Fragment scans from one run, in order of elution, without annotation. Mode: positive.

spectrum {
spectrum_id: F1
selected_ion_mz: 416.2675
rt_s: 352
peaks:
319.283[100]
151.095[81]
336.305[38]
343.191[30]
355.259[27]
175.075[26]
184.778[25]
173.095[24]
133.084[22]
231.063[22]
181.062[22]
336.357[21]
397.296[21]
334.206[20]
320.286[20]
399.292[20]
185.130[20]
291.016[19]
113.135[19]
393.079[19]
396.199[19]
322.245[19]
345.286[19]
218.061[18]
245.148[17]
233.047[17]
308.255[16]
316.894[15]
}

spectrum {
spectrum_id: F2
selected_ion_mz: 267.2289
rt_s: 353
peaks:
223.203[100]
232.146[61]
267.228[57]
209.079[53]
221.149[49]
181.834[46]
233.184[46]
246.151[46]
121.105[44]
184.214[44]
135.114[42]
109.097[42]
211.162[41]
181.119[39]
202.891[39]
251.194[35]
207.175[35]
245.101[19]
}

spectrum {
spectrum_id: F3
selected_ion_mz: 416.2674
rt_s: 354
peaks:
319.285[100]
151.099[69]
263.214[54]
246.148[46]
336.305[45]
391.194[43]
400.170[40]
321.857[39]
169.199[37]
179.133[37]
414.266[36]
312.296[35]
322.299[35]
152.097[34]
293.133[34]
382.261[34]
267.154[33]
278.030[33]
412.145[33]
184.081[33]
213.122[33]
355.159[33]
185.029[32]
278.893[32]
414.197[32]
182.123[31]
211.130[30]
213.169[30]
}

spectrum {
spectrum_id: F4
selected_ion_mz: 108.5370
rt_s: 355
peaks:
91.948[100]
98.879[94]
96.008[30]
}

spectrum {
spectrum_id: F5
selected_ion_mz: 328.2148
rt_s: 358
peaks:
231.230[100]
85.103[95]
248.261[85]
170.199[43]
249.265[41]
161.131[39]
277.182[37]
99.120[37]
270.132[36]
111.115[35]
232.237[35]
101.124[34]
95.081[32]
217.158[30]
263.169[30]
133.097[28]
169.193[28]
295.220[27]
250.263[27]
311.229[26]
246.791[24]
307.958[22]
310.955[22]
268.269[15]
309.233[13]
190.944[11]
}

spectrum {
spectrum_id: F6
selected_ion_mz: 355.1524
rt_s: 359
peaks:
355.150[100]
137.094[85]
245.191[51]
172.941[49]
289.225[48]
142.942[45]
247.913[42]
141.146[40]
309.170[40]
275.190[39]
213.143[38]
331.185[38]
353.268[38]
307.191[32]
168.043[31]
337.291[30]
332.206[28]
214.160[26]
331.652[17]
}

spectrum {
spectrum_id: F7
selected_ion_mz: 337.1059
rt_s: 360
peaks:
337.107[100]
335.277[47]
244.215[43]
335.228[40]
145.170[38]
188.046[31]
99.081[30]
296.150[30]
293.211[30]
249.183[26]
265.013[25]
151.098[23]
301.158[22]
333.737[15]
}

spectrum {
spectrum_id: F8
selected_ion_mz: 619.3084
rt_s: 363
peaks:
619.308[100]
617.345[41]
570.627[35]
591.548[35]
499.364[34]
155.950[34]
352.154[34]
151.108[33]
535.088[32]
229.115[31]
531.246[31]
458.248[30]
504.302[30]
243.120[29]
585.303[28]
616.345[28]
125.093[27]
567.355[26]
221.134[26]
568.288[26]
585.366[26]
167.101[25]
249.899[25]
324.268[24]
513.324[24]
252.163[23]
419.221[23]
200.961[23]
}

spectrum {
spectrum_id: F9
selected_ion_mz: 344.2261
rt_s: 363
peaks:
328.321[100]
279.105[93]
309.254[74]
310.311[71]
183.141[63]
164.077[62]
122.100[61]
224.928[61]
280.106[59]
242.859[57]
327.088[56]
293.742[53]
325.160[53]
263.272[51]
187.074[49]
328.013[49]
282.102[48]
315.183[48]
155.063[47]
329.076[47]
213.053[46]
165.064[45]
199.049[45]
327.189[44]
303.183[43]
280.289[41]
266.069[28]
}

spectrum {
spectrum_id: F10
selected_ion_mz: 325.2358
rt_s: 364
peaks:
325.239[100]
309.224[44]
246.120[42]
240.119[39]
165.087[36]
292.103[35]
308.293[30]
175.128[27]
95.083[25]
240.215[24]
291.193[24]
307.118[16]
241.211[9]
226.107[6]
}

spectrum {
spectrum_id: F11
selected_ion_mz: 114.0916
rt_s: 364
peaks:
114.092[100]
103.535[30]
}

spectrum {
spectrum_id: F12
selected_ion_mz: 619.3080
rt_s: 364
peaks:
619.312[100]
603.317[23]
201.111[17]
499.337[14]
357.153[14]
218.922[13]
500.381[13]
129.059[13]
133.080[12]
436.944[12]
208.137[12]
369.187[12]
601.311[11]
274.172[11]
319.304[11]
529.251[11]
255.152[11]
339.196[11]
484.107[11]
119.986[10]
233.190[10]
275.012[10]
249.930[10]
549.425[10]
158.959[10]
401.215[9]
617.279[9]
166.133[9]
}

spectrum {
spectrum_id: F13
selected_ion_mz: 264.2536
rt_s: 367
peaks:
247.226[100]
245.241[39]
246.982[39]
89.056[39]
176.969[38]
83.092[37]
199.061[36]
185.216[34]
185.184[29]
108.070[20]
}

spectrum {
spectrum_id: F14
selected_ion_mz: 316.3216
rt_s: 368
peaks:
316.326[100]
298.308[94]
149.066[72]
299.316[62]
106.081[42]
268.306[41]
82.099[39]
150.064[36]
171.139[34]
237.223[33]
299.226[30]
310.170[27]
297.245[26]
255.232[26]
205.043[24]
258.146[23]
272.099[19]
149.035[4]
}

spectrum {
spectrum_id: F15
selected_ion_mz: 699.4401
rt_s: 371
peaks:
699.442[100]
600.465[52]
605.432[52]
133.084[32]
294.933[27]
371.168[27]
237.141[26]
697.762[23]
159.107[22]
155.102[22]
235.170[22]
89.060[21]
254.150[19]
574.881[19]
447.171[18]
347.128[18]
223.161[17]
682.455[17]
350.198[17]
146.094[17]
143.106[16]
278.163[16]
417.229[16]
421.194[16]
643.451[16]
168.112[16]
697.316[16]
111.045[15]
}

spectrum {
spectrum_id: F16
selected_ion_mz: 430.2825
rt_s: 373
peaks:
333.302[100]
350.330[50]
151.097[34]
334.301[13]
89.058[11]
133.090[11]
335.305[11]
165.090[11]
152.099[10]
351.356[10]
413.231[10]
411.270[10]
123.084[9]
411.201[9]
336.313[7]
371.168[7]
231.057[6]
319.710[5]
351.095[4]
391.752[3]
352.717[3]
225.167[3]
336.897[2]
}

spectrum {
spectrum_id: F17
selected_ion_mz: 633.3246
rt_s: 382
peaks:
633.327[100]
553.378[10]
513.376[8]
257.182[7]
102.068[7]
155.102[6]
283.108[6]
339.156[6]
412.710[6]
613.314[6]
531.375[6]
149.077[6]
466.344[6]
374.777[6]
433.270[6]
355.995[6]
124.081[6]
177.117[6]
289.215[6]
245.120[5]
457.296[5]
626.405[5]
239.085[5]
455.287[5]
195.123[5]
511.066[5]
302.039[5]
509.342[5]
}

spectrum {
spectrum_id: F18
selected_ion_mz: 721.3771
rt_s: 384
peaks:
721.377[100]
247.175[18]
621.437[17]
243.132[14]
708.711[13]
526.793[12]
372.165[12]
189.141[12]
577.701[12]
199.125[11]
312.278[11]
213.166[11]
221.140[11]
503.325[11]
210.132[10]
605.727[10]
286.133[10]
349.198[10]
203.143[9]
603.433[9]
613.349[9]
133.082[9]
583.406[9]
620.493[9]
638.830[9]
178.116[9]
277.215[9]
288.020[9]
}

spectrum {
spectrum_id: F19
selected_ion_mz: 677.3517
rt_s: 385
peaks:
677.352[100]
557.401[9]
239.082[7]
483.290[6]
319.191[5]
467.259[5]
577.398[5]
435.320[5]
146.096[5]
573.386[5]
575.413[5]
133.085[5]
671.778[4]
97.065[4]
362.204[4]
577.425[4]
626.420[4]
277.103[4]
270.158[4]
297.170[4]
563.347[4]
660.450[4]
352.232[4]
482.425[4]
162.099[4]
675.354[4]
195.181[4]
425.255[4]
}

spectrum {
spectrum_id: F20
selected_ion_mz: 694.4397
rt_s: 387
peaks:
614.484[100]
177.109[33]
102.077[31]
372.306[31]
597.454[28]
90.061[28]
89.062[27]
168.122[27]
124.088[26]
367.196[26]
492.369[26]
633.320[26]
286.133[24]
327.200[24]
281.241[24]
166.095[23]
190.170[23]
421.369[23]
175.104[23]
183.112[22]
183.206[22]
627.634[22]
171.095[22]
615.475[22]
178.111[22]
252.166[22]
487.327[22]
654.455[22]
}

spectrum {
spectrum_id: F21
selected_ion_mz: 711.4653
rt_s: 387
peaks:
614.484[100]
133.081[32]
371.155[23]
615.483[22]
168.110[22]
256.058[19]
239.147[18]
377.715[18]
460.387[17]
606.974[17]
177.114[17]
477.142[17]
675.426[17]
366.137[17]
207.106[16]
575.352[16]
112.118[16]
191.147[16]
373.231[16]
675.374[16]
139.080[16]
398.303[15]
709.471[15]
283.198[14]
321.240[14]
256.959[14]
330.737[14]
385.177[14]
}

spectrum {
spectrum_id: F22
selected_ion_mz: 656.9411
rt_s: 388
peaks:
561.399[100]
656.940[90]
575.404[80]
647.924[69]
576.406[49]
386.736[47]
89.061[45]
163.113[44]
179.136[44]
335.253[42]
330.737[38]
133.106[37]
648.432[37]
577.419[37]
525.357[36]
95.083[35]
228.219[35]
133.085[34]
189.039[34]
402.208[34]
131.070[33]
137.129[33]
221.141[33]
295.684[33]
227.196[32]
310.013[32]
557.437[32]
441.338[31]
}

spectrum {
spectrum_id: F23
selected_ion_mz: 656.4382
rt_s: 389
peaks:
227.201[100]
575.413[63]
133.087[33]
561.400[30]
647.925[23]
641.476[20]
228.202[19]
562.402[19]
468.859[16]
183.174[15]
650.900[15]
124.081[14]
138.144[14]
89.057[14]
111.087[13]
573.475[13]
570.423[12]
269.188[12]
576.414[12]
155.093[12]
183.104[12]
227.161[12]
277.136[12]
419.282[11]
451.216[11]
454.058[11]
576.168[11]
644.495[11]
}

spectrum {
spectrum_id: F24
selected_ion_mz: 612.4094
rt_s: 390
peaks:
227.202[100]
531.386[71]
612.411[48]
133.085[40]
532.387[39]
603.896[35]
228.206[29]
533.388[28]
149.098[23]
177.113[23]
437.285[23]
87.047[22]
534.418[22]
604.406[22]
221.137[21]
111.077[21]
175.136[21]
277.249[20]
138.141[20]
570.133[20]
140.066[19]
541.342[19]
607.358[19]
331.225[19]
188.144[18]
337.106[18]
597.412[18]
124.081[18]
}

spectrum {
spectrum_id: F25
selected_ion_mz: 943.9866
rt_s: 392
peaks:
943.994[100]
940.909[41]
140.066[33]
177.112[33]
334.871[33]
708.906[33]
221.113[31]
166.087[31]
696.354[31]
495.320[30]
269.090[30]
667.796[29]
229.112[29]
315.179[26]
717.155[26]
909.995[26]
935.520[26]
201.139[25]
639.393[25]
672.896[25]
925.551[25]
341.203[24]
367.203[24]
719.446[24]
479.155[24]
226.951[23]
451.102[23]
791.843[23]
}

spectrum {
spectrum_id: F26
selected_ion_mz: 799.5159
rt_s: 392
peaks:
703.535[100]
702.528[89]
239.153[45]
99.118[35]
704.549[33]
751.937[30]
516.269[29]
309.212[28]
784.476[28]
796.501[28]
281.168[26]
437.280[26]
241.165[26]
707.486[26]
766.474[26]
173.121[25]
183.174[25]
284.277[25]
531.343[25]
452.247[25]
589.905[25]
683.426[25]
393.229[24]
413.243[24]
758.903[24]
519.327[23]
648.012[23]
177.112[23]
}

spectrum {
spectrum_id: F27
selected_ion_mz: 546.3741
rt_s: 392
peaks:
121.064[100]
128.958[70]
537.856[65]
355.729[61]
491.263[57]
82.926[56]
317.701[56]
128.151[55]
544.307[55]
149.132[54]
388.258[54]
540.320[53]
177.115[50]
236.134[50]
291.220[49]
486.362[49]
133.084[48]
235.200[48]
291.729[48]
478.790[48]
540.353[48]
325.368[46]
187.104[45]
465.387[45]
540.829[45]
163.073[44]
125.095[44]
298.133[44]
}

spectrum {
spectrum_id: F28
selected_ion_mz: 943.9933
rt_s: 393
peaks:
943.983[100]
133.088[71]
209.165[46]
604.553[39]
140.069[35]
303.107[35]
327.304[35]
297.324[34]
667.267[34]
247.222[34]
293.136[34]
365.195[33]
781.434[33]
159.084[32]
503.370[32]
709.494[32]
697.793[32]
928.729[32]
417.225[31]
560.185[30]
225.125[29]
265.159[29]
294.175[29]
729.957[29]
147.078[28]
551.052[28]
555.836[28]
830.471[28]
}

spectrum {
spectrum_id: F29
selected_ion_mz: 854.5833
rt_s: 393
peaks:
854.577[100]
89.058[61]
473.186[39]
217.079[38]
283.266[38]
353.206[38]
682.013[38]
175.099[36]
838.560[36]
359.933[35]
662.136[35]
317.240[34]
713.986[34]
306.237[33]
452.944[33]
515.227[32]
245.191[32]
590.303[32]
842.690[32]
256.953[31]
608.347[31]
678.845[31]
217.129[30]
177.109[29]
241.094[29]
265.104[29]
441.267[29]
837.429[29]
}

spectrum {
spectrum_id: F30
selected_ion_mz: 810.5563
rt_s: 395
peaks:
810.557[100]
133.084[36]
291.232[34]
247.207[30]
177.111[25]
89.060[16]
387.248[16]
185.081[14]
339.233[14]
191.106[14]
794.541[14]
127.145[14]
163.111[14]
265.143[13]
131.067[13]
322.892[13]
289.212[13]
306.836[12]
224.162[12]
697.930[12]
119.051[12]
773.430[12]
135.079[12]
219.140[12]
617.827[12]
193.129[11]
221.146[11]
265.104[11]
}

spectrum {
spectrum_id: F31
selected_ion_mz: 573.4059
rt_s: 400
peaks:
133.087[100]
564.897[52]
573.407[43]
565.388[38]
89.059[32]
177.110[32]
273.225[26]
480.797[26]
162.102[25]
557.887[24]
254.140[24]
109.097[22]
566.399[22]
102.067[21]
357.772[21]
550.297[21]
187.071[21]
481.312[20]
81.030[20]
336.758[20]
377.105[20]
125.095[20]
396.908[20]
164.103[19]
217.091[19]
355.223[19]
435.296[19]
341.205[19]
}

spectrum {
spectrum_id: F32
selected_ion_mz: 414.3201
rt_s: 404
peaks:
271.151[100]
397.296[89]
225.149[65]
336.120[64]
288.931[63]
188.152[62]
382.315[60]
414.319[57]
173.147[54]
191.106[54]
140.073[51]
317.308[51]
133.083[46]
396.172[46]
165.090[45]
272.155[45]
329.675[45]
377.314[45]
287.140[43]
393.986[43]
316.091[42]
397.217[42]
163.152[41]
381.294[40]
395.167[39]
183.104[38]
393.154[38]
127.145[37]
}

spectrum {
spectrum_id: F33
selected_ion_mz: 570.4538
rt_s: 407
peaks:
570.457[100]
553.435[43]
133.084[37]
512.870[23]
194.141[22]
117.094[22]
245.076[22]
315.194[22]
536.778[20]
215.127[19]
521.382[19]
539.503[19]
557.680[19]
143.101[19]
371.231[19]
554.446[19]
85.067[18]
223.125[18]
568.331[18]
481.272[17]
321.240[16]
538.935[16]
217.149[16]
364.906[16]
231.103[15]
309.187[15]
293.242[15]
372.238[14]
}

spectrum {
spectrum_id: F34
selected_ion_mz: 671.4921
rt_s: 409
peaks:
133.086[100]
671.484[66]
227.131[58]
178.119[55]
166.103[55]
87.055[51]
312.296[51]
466.340[50]
657.159[49]
89.056[48]
293.222[47]
669.414[47]
600.021[45]
176.948[45]
177.112[44]
602.234[44]
644.289[44]
169.204[42]
265.157[42]
583.435[42]
610.349[42]
85.098[41]
117.094[40]
284.183[40]
484.243[40]
507.119[39]
176.039[38]
556.348[38]
}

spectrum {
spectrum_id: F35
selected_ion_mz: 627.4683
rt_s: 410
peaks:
627.477[100]
107.072[54]
329.214[52]
266.164[51]
124.079[46]
451.351[46]
301.274[45]
230.245[42]
235.143[41]
241.219[40]
165.108[39]
589.172[39]
131.070[38]
218.123[38]
179.126[37]
524.319[37]
177.111[36]
479.208[36]
187.115[35]
365.252[35]
591.215[35]
206.880[34]
261.221[34]
415.287[34]
529.109[34]
185.135[33]
213.166[33]
468.222[33]
}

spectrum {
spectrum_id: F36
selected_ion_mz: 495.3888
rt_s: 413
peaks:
90.061[100]
133.087[96]
301.271[91]
495.394[85]
177.113[59]
407.334[51]
189.083[50]
392.800[50]
327.210[49]
320.243[48]
490.338[48]
257.251[47]
384.238[47]
89.058[46]
169.197[46]
394.800[45]
184.065[44]
258.255[43]
341.283[43]
486.341[42]
467.264[42]
87.044[41]
90.976[41]
98.104[41]
221.138[41]
401.842[41]
125.144[40]
155.063[40]
}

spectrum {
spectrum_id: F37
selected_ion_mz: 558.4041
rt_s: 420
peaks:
133.084[100]
89.059[97]
407.922[87]
177.111[79]
218.925[73]
364.785[71]
261.048[61]
275.187[60]
359.214[57]
309.188[55]
550.898[55]
348.745[54]
548.494[54]
87.044[53]
343.781[53]
165.102[52]
254.140[52]
113.129[51]
234.080[50]
549.894[48]
226.954[46]
507.361[46]
501.325[45]
143.108[43]
265.166[43]
556.413[43]
135.116[42]
345.157[41]
}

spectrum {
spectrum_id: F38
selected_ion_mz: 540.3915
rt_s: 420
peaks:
124.079[100]
540.393[87]
177.118[83]
537.870[53]
210.118[51]
244.181[51]
229.161[50]
450.279[49]
469.320[48]
103.046[46]
320.204[46]
125.101[45]
105.072[44]
530.858[44]
305.215[44]
109.104[42]
223.125[42]
244.156[42]
351.252[41]
537.358[39]
167.116[38]
321.176[38]
442.166[38]
219.131[38]
523.445[38]
238.149[37]
272.270[37]
538.866[37]
}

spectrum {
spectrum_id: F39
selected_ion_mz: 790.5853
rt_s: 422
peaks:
790.583[100]
89.060[85]
133.082[62]
195.009[52]
149.057[51]
168.105[51]
199.137[49]
221.138[49]
378.226[48]
399.288[47]
336.915[44]
745.997[44]
471.234[43]
731.178[42]
183.101[42]
718.296[41]
419.026[40]
328.200[39]
550.349[38]
773.431[38]
450.284[36]
729.512[35]
249.218[35]
563.343[35]
177.101[34]
260.121[34]
462.190[34]
518.776[34]
}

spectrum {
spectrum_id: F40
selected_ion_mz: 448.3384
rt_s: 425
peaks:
351.203[100]
348.716[93]
89.062[85]
442.306[81]
340.200[78]
127.080[70]
133.083[69]
127.149[68]
221.143[68]
418.160[64]
86.106[63]
431.304[63]
353.233[62]
439.831[59]
199.148[56]
199.122[56]
285.263[56]
445.223[54]
370.315[53]
443.321[51]
440.308[49]
188.106[48]
369.306[48]
142.090[46]
87.042[45]
340.710[45]
435.362[45]
144.081[44]
}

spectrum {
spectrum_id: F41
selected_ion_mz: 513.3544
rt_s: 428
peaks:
513.349[100]
133.081[73]
511.336[51]
251.132[39]
133.104[35]
455.316[34]
361.251[34]
495.307[30]
383.307[29]
327.193[28]
393.170[28]
215.036[27]
368.183[27]
221.131[27]
397.263[27]
496.392[27]
252.167[26]
511.434[26]
239.147[25]
310.251[25]
380.339[25]
106.949[24]
318.208[23]
123.043[22]
299.257[22]
454.346[22]
197.164[22]
260.906[21]
}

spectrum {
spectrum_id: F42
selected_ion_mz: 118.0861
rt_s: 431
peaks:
118.085[100]
99.513[27]
}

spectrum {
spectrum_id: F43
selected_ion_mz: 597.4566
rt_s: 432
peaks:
597.449[100]
133.085[87]
255.231[80]
177.111[71]
371.226[67]
535.323[66]
229.239[60]
134.092[55]
370.059[53]
595.401[53]
135.111[50]
566.409[50]
333.959[49]
417.323[49]
482.857[47]
555.448[47]
120.086[46]
581.432[46]
314.178[45]
405.297[45]
415.258[45]
360.243[45]
565.434[45]
580.797[45]
162.122[44]
271.258[44]
337.280[44]
447.298[44]
}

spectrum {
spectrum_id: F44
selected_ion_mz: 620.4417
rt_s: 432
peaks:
620.438[100]
133.085[39]
540.452[28]
177.110[27]
90.067[19]
541.461[17]
392.205[15]
359.387[15]
246.910[15]
600.425[14]
600.459[13]
325.125[13]
235.124[13]
578.337[12]
288.918[12]
235.082[12]
516.035[11]
363.253[11]
462.899[11]
615.492[11]
161.142[10]
366.842[10]
524.419[10]
525.416[10]
157.087[10]
365.005[10]
540.501[10]
602.092[9]
}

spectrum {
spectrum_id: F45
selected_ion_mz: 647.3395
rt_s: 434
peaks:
647.340[100]
527.389[22]
630.382[15]
428.339[15]
443.308[13]
416.187[13]
221.134[12]
515.376[12]
643.189[12]
414.752[11]
548.415[11]
309.282[11]
543.384[11]
644.383[11]
135.081[11]
645.207[11]
231.091[10]
211.073[10]
267.167[10]
528.382[10]
559.282[10]
645.397[10]
327.224[9]
457.364[9]
567.242[9]
171.100[9]
377.264[9]
393.281[9]
}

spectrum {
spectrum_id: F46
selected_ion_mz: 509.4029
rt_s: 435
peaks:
509.397[100]
133.085[79]
95.052[45]
328.211[40]
421.782[40]
119.973[39]
246.923[39]
126.100[38]
119.079[38]
365.260[38]
125.095[37]
127.073[36]
231.169[36]
204.034[36]
459.292[35]
223.167[33]
229.089[33]
107.091[32]
217.195[32]
234.939[32]
363.200[32]
412.242[32]
177.109[31]
183.212[31]
481.330[30]
205.157[30]
484.374[30]
507.262[30]
}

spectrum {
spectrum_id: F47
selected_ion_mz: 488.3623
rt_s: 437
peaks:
488.365[100]
486.291[60]
157.085[41]
284.914[36]
466.229[36]
190.126[35]
135.088[33]
200.154[33]
207.129[33]
325.100[33]
291.988[32]
319.032[32]
371.284[32]
171.137[31]
338.113[31]
345.190[31]
468.386[31]
248.265[30]
330.253[30]
486.112[30]
485.359[29]
412.779[28]
453.453[28]
334.963[27]
311.131[26]
443.983[26]
313.252[25]
404.197[25]
}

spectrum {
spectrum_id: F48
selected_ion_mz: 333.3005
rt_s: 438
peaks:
151.095[100]
89.058[55]
333.303[55]
240.064[32]
99.117[31]
232.868[29]
99.063[28]
175.123[28]
143.082[24]
149.065[24]
251.167[23]
314.136[22]
331.321[20]
123.115[19]
216.915[19]
239.205[17]
251.205[14]
331.204[14]
152.099[10]
107.068[6]
285.260[6]
}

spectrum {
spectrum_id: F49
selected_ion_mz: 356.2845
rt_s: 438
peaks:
356.285[100]
332.301[38]
150.932[31]
263.238[30]
354.347[25]
297.105[24]
175.146[22]
337.289[22]
293.736[20]
245.226[20]
177.168[19]
314.312[19]
108.089[17]
300.266[17]
133.106[17]
95.085[16]
338.332[16]
354.737[12]
137.013[11]
135.003[11]
331.301[9]
295.815[8]
351.718[8]
297.366[7]
295.176[6]
114.091[6]
354.295[4]
260.749[2]
}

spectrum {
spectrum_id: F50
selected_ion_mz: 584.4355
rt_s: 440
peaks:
584.434[100]
541.000[23]
133.085[22]
295.685[21]
177.124[21]
574.804[21]
579.326[20]
491.783[19]
194.144[19]
394.800[19]
269.227[18]
169.191[18]
89.059[17]
140.055[17]
221.135[17]
161.121[17]
216.918[17]
201.125[16]
459.343[16]
455.351[16]
273.107[15]
114.138[15]
417.177[15]
514.199[15]
567.521[15]
221.163[15]
159.975[14]
210.112[14]
}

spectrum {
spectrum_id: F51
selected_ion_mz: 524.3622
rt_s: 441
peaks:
177.116[100]
364.713[52]
89.058[43]
513.379[43]
308.244[43]
109.062[42]
197.230[42]
203.063[42]
243.151[41]
407.725[41]
331.236[40]
90.063[39]
127.075[39]
285.290[39]
99.043[39]
133.086[39]
140.073[39]
175.094[38]
195.120[38]
181.121[37]
332.279[37]
515.353[37]
459.258[36]
512.888[36]
513.856[36]
204.940[36]
254.140[36]
169.106[34]
}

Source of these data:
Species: Homo sapiens
MS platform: maXis
Sample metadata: clinical group: healthy; time: week 0.5; method: C18 positive ESI, maXis Q-TOF; treatment: personal products before study; material: skin swab, Face
Study: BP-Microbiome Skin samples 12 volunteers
